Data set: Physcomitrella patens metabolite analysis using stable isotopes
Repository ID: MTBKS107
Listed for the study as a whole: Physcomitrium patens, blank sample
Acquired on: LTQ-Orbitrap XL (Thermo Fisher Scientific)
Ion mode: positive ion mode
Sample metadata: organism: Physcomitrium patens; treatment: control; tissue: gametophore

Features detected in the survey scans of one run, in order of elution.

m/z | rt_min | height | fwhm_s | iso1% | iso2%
1454.488 | 23.20 | 5.6e4 | 12 | 137 | -
1104.255 | 23.20 | 5.1e4 | 12 | - | -
1111.660 | 23.20 | 5.1e4 | 12 | 25 | -
1111.261 | 23.20 | 4.6e4 | 12 | 35 | -
1111.060 | 23.20 | 3.5e4 | 12 | 73 | -
1454.321 | 23.20 | 3.4e4 | 14 | 236 | -
1455.489 | 23.20 | 3.3e4 | 16 | - | -
1111.460 | 23.20 | 3.2e4 | 16 | - | -
621.255 | 23.20 | 3.0e4 | 12 | 33 | -
249.061 | 23.20 | 2.6e4 | 11 | - | -
1111.860 | 23.20 | 2.4e4 | 18 | - | -
1254.836 | 23.20 | 2.0e4 | 7 | - | -
1457.326 | 23.20 | 1.8e4 | 9 | - | -
1254.980 | 23.20 | 1.6e4 | 7 | - | -
1100.655 | 23.23 | 1.5e5 | 12 | 15 | -
1100.856 | 23.23 | 1.2e5 | 12 | 15 | -
1101.056 | 23.23 | 1.2e5 | 12 | - | -
1100.455 | 23.23 | 1.1e5 | 12 | 47 | -
1100.255 | 23.23 | 7.3e4 | 12 | 86 | -
1104.455 | 23.23 | 3.1e4 | 12 | - | -
1100.054 | 23.23 | 2.5e4 | 12 | - | -
1375.316 | 23.23 | 2.2e4 | 14 | 125 | -
102.091 | 23.27 | 1.3e5 | 86 | - | -
576.301 | 23.27 | 6.5e4 | 26 | 30 | 5
450.197 | 23.27 | 5.0e4 | 17 | 19 | -
141.959 | 23.27 | 3.7e4 | 76 | - | -
498.218 | 23.27 | 3.5e4 | 12 | - | -
404.182 | 23.27 | 3.4e4 | 10 | - | -
570.312 | 23.27 | 1.8e4 | 10 | - | -
430.244 | 23.36 | 1.6e5 | 10 | 19 | -
492.244 | 23.36 | 7.0e4 | 12 | 22 | -
457.207 | 23.36 | 6.8e4 | 12 | 25 | -
167.013 | 23.36 | 3.1e4 | 65 | - | -
532.275 | 23.36 | 1.8e4 | 22 | 27 | -
374.207 | 23.36 | 1.6e4 | 10 | - | -
318.139 | 23.40 | 5.0e4 | 10 | 32 | -
325.103 | 23.40 | 2.6e4 | 10 | - | -
651.266 | 23.44 | 1.3e5 | 15 | 35 | 6
440.213 | 23.44 | 1.2e5 | 15 | 16 | -
434.196 | 23.44 | 6.9e4 | 10 | 20 | -
722.303 | 23.44 | 3.9e4 | 12 | 43 | -
319.139 | 23.48 | 5.7e4 | 10 | - | -
163.133 | 23.48 | 5.2e4 | 173 | - | -
231.050 | 23.48 | 4.9e4 | 12 | - | -
405.176 | 23.48 | 3.1e4 | 15 | 15 | -
301.128 | 23.48 | 2.7e4 | 10 | - | -
107.070 | 23.48 | 1.8e4 | 12 | - | -
180.159 | 23.48 | 1.7e4 | 22 | - | -
431.087 | 23.48 | 1.6e4 | 12 | - | -
323.206 | 23.52 | 6.1e4 | 12 | - | -
340.233 | 23.52 | 2.2e4 | 10 | - | -
267.144 | 23.52 | 2.2e4 | 10 | - | -
172.133 | 23.56 | 1.3e5 | 10 | - | -
466.192 | 23.56 | 2.6e4 | 15 | 14 | -
112.018 | 23.56 | 1.8e4 | 12 | - | -
225.149 | 23.60 | 1.0e5 | 10 | 11 | -
455.191 | 23.60 | 4.1e4 | 10 | - | -
179.143 | 23.60 | 1.9e4 | 10 | - | -
568.148 | 23.60 | 1.9e4 | 10 | - | -
553.286 | 23.60 | 1.8e4 | 10 | - | -
535.275 | 23.60 | 1.8e4 | 10 | - | -
404.155 | 23.64 | 4.6e4 | 12 | 21 | -
426.233 | 23.68 | 1.4e5 | 14 | 17 | -
409.207 | 23.68 | 8.9e4 | 19 | 17 | -
391.196 | 23.68 | 7.8e4 | 12 | 20 | -
217.191 | 23.68 | 6.0e4 | 17 | 10 | -
158.003 | 23.72 | 1.4e5 | 17 | - | -
374.145 | 23.72 | 7.5e4 | 12 | 14 | -
436.172 | 23.72 | 6.8e4 | 12 | 22 | -
778.220 | 23.76 | 7.1e4 | 14 | 31 | 7
452.213 | 23.80 | 4.6e4 | 14 | 18 | -
431.676 | 23.80 | 1.6e4 | 9 | - | -
102.091 | 23.84 | 1.2e5 | 36 | - | -
680.329 | 23.84 | 6.1e4 | 26 | 34 | 8
635.254 | 23.84 | 4.0e4 | 21 | 21 | -
251.185 | 23.84 | 3.2e4 | 28 | 11 | -
635.290 | 23.84 | 3.0e4 | 24 | 31 | -
412.218 | 23.84 | 2.8e4 | 12 | - | -
304.139 | 23.84 | 2.2e4 | 9 | - | -
666.313 | 23.84 | 1.6e4 | 28 | 41 | -
1117.460 | 23.88 | 4.8e4 | 26 | - | -
395.191 | 23.88 | 4.2e4 | 14 | 26 | -
657.253 | 23.88 | 3.2e4 | 26 | 29 | -
345.099 | 23.88 | 3.1e4 | 28 | 54 | -
617.261 | 23.88 | 2.5e4 | 31 | 37 | -
571.087 | 23.88 | 2.5e4 | 9 | 24 | -
1117.661 | 23.92 | 1.4e5 | 21 | - | -
365.612 | 23.92 | 3.1e4 | 28 | 35 | -
1397.576 | 23.92 | 2.8e4 | 16 | 19 | -
635.249 | 23.92 | 2.2e4 | 28 | 31 | -
357.626 | 23.92 | 2.0e4 | 26 | 42 | -
1104.055 | 23.92 | 1.9e4 | 24 | - | -
377.174 | 23.96 | 8.2e4 | 12 | 18 | -
318.139 | 23.96 | 2.7e4 | 33 | 33 | -
1103.654 | 23.96 | 1.9e4 | 23 | 34 | -
635.303 | 23.96 | 1.9e4 | 21 | 36 | -
1103.854 | 23.96 | 1.8e4 | 24 | 22 | -
366.176 | 24.00 | 6.3e4 | 9 | 13 | -
335.113 | 24.00 | 4.3e4 | 12 | 20 | -
231.050 | 24.00 | 1.7e4 | 14 | - | -
158.003 | 24.08 | 1.6e5 | 24 | - | -
199.988 | 24.12 | 1.3e5 | 26 | 3 | -
227.983 | 24.12 | 1.1e5 | 24 | - | -
112.018 | 24.12 | 3.1e4 | 21 | - | -
184.961 | 24.12 | 2.1e4 | 19 | - | -
149.956 | 24.12 | 2.0e4 | 12 | - | -
303.884 | 24.12 | 1.9e4 | 14 | - | -
1393.076 | 24.15 | 5.3e4 | 17 | 105 | -
850.277 | 24.15 | 2.8e4 | 17 | 38 | -
382.171 | 24.15 | 1.6e4 | 12 | - | -
1100.855 | 24.19 | 3.4e4 | 19 | - | -
1101.056 | 24.19 | 3.3e4 | 15 | - | -
1100.455 | 24.19 | 3.2e4 | 17 | 51 | -
1392.825 | 24.19 | 2.9e4 | 19 | 212 | -
1100.255 | 24.19 | 2.2e4 | 15 | 81 | -
453.248 | 24.19 | 2.1e4 | 10 | - | -
1100.655 | 24.23 | 4.0e4 | 15 | - | -
498.255 | 24.23 | 1.8e4 | 10 | - | -
674.318 | 24.23 | 1.6e4 | 10 | - | -
253.109 | 24.28 | 4.2e4 | 13 | 18 | -
651.266 | 24.28 | 4.1e4 | 24 | - | -
110.020 | 24.32 | 8.3e4 | 195 | - | -
254.107 | 24.32 | 2.9e4 | 10 | 30 | -
467.214 | 24.32 | 1.8e4 | 10 | - | -
553.285 | 24.40 | 2.0e4 | 13 | - | -
202.144 | 24.40 | 1.8e4 | 10 | - | -
171.149 | 24.45 | 1.3e5 | 78 | - | -
304.175 | 24.45 | 7.1e4 | 10 | 15 | -
461.238 | 24.49 | 9.4e4 | 10 | 21 | -
478.265 | 24.49 | 2.8e4 | 10 | - | -
149.045 | 24.61 | 1.1e5 | 101 | - | -
736.209 | 24.61 | 3.3e4 | 22 | 25 | -
197.117 | 24.61 | 2.1e4 | 14 | - | -
428.228 | 24.65 | 4.1e4 | 12 | 22 | -
561.302 | 24.65 | 3.3e4 | 14 | 29 | -
1269.535 | 24.69 | 2.2e4 | 18 | 76 | 31
850.277 | 24.69 | 2.0e4 | 18 | - | -
635.231 | 24.69 | 1.7e4 | 22 | - | -
102.091 | 24.72 | 1.3e5 | 52 | - | -
365.612 | 24.72 | 5.8e4 | 16 | 32 | -
638.280 | 24.72 | 4.8e4 | 22 | 12 | -
635.246 | 24.72 | 3.9e4 | 18 | 20 | 79
635.299 | 24.72 | 2.3e4 | 25 | 42 | -
1141.167 | 24.72 | 2.0e4 | 9 | 64 | -
476.249 | 24.72 | 1.9e4 | 11 | - | -
636.293 | 24.72 | 1.8e4 | 18 | - | -
635.221 | 24.72 | 1.7e4 | 20 | 34 | -
309.108 | 24.76 | 1.5e5 | 11 | 14 | -
657.253 | 24.76 | 2.5e4 | 22 | 38 | -
635.326 | 24.76 | 1.9e4 | 15 | 42 | -
569.224 | 24.76 | 1.7e4 | 11 | - | -
617.261 | 24.80 | 3.6e4 | 20 | 41 | -
680.329 | 24.80 | 3.5e4 | 20 | 43 | -
635.308 | 24.80 | 1.9e4 | 22 | 42 | -
171.034 | 24.83 | 2.9e4 | 279 | - | -
345.099 | 24.87 | 4.2e4 | 22 | 39 | -
689.190 | 24.87 | 2.7e4 | 18 | 41 | -
337.113 | 24.87 | 2.4e4 | 20 | 23 | -
734.188 | 24.87 | 1.6e4 | 22 | 38 | -
710.302 | 24.91 | 6.1e4 | 14 | 37 | 8
367.139 | 24.91 | 2.2e4 | 9 | - | -
748.319 | 24.95 | 1.9e4 | 12 | 30 | -
422.670 | 25.07 | 5.4e4 | 12 | 39 | -
368.192 | 25.11 | 9.0e4 | 13 | 16 | -
333.154 | 25.15 | 2.1e4 | 13 | - | -
732.324 | 25.19 | 3.9e4 | 10 | 41 | -
244.264 | 25.19 | 3.2e4 | 10 | - | -
418.244 | 25.19 | 2.6e4 | 10 | - | -
436.342 | 25.19 | 2.5e4 | 304 | - | -
392.228 | 25.19 | 2.0e4 | 10 | - | -
111.020 | 25.24 | 7.4e4 | 15 | - | -
232.980 | 25.24 | 5.3e4 | 15 | - | -
112.018 | 25.24 | 3.1e4 | 13 | - | -
557.259 | 25.28 | 1.4e5 | 13 | 26 | 5
474.234 | 25.32 | 1.0e5 | 13 | 23 | -
666.333 | 25.32 | 5.6e4 | 15 | 33 | 6
322.165 | 25.32 | 1.9e4 | 13 | - | -
102.091 | 25.37 | 1.3e5 | 33 | - | -
191.143 | 25.37 | 6.4e4 | 10 | - | -
439.196 | 25.37 | 3.9e4 | 13 | 22 | -
244.264 | 25.41 | 7.6e4 | 12 | 14 | -
190.071 | 25.45 | 5.6e4 | 22 | - | -
167.055 | 25.45 | 3.2e4 | 17 | - | -
278.046 | 25.45 | 2.0e4 | 22 | - | -
186.956 | 25.49 | 1.5e5 | 7 | - | -
306.999 | 25.49 | 7.4e4 | 30 | 12 | 6
386.015 | 25.49 | 3.9e4 | 17 | 16 | 11
357.062 | 25.49 | 3.2e4 | 17 | 24 | 13
305.066 | 25.49 | 2.9e4 | 30 | 17 | -
252.046 | 25.49 | 2.2e4 | 20 | - | -
265.972 | 25.49 | 1.9e4 | 28 | - | -
335.134 | 25.53 | 1.1e5 | 10 | 13 | -
539.249 | 25.53 | 7.8e4 | 12 | 32 | -
302.020 | 25.53 | 5.3e4 | 30 | - | -
291.195 | 25.53 | 4.0e4 | 12 | 20 | -
463.126 | 25.53 | 2.9e4 | 12 | 18 | -
431.189 | 25.53 | 2.6e4 | 10 | 14 | -
462.118 | 25.53 | 2.2e4 | 10 | - | -
651.266 | 25.65 | 3.7e4 | 13 | 38 | -
520.348 | 25.70 | 7.3e4 | 13 | 28 | -
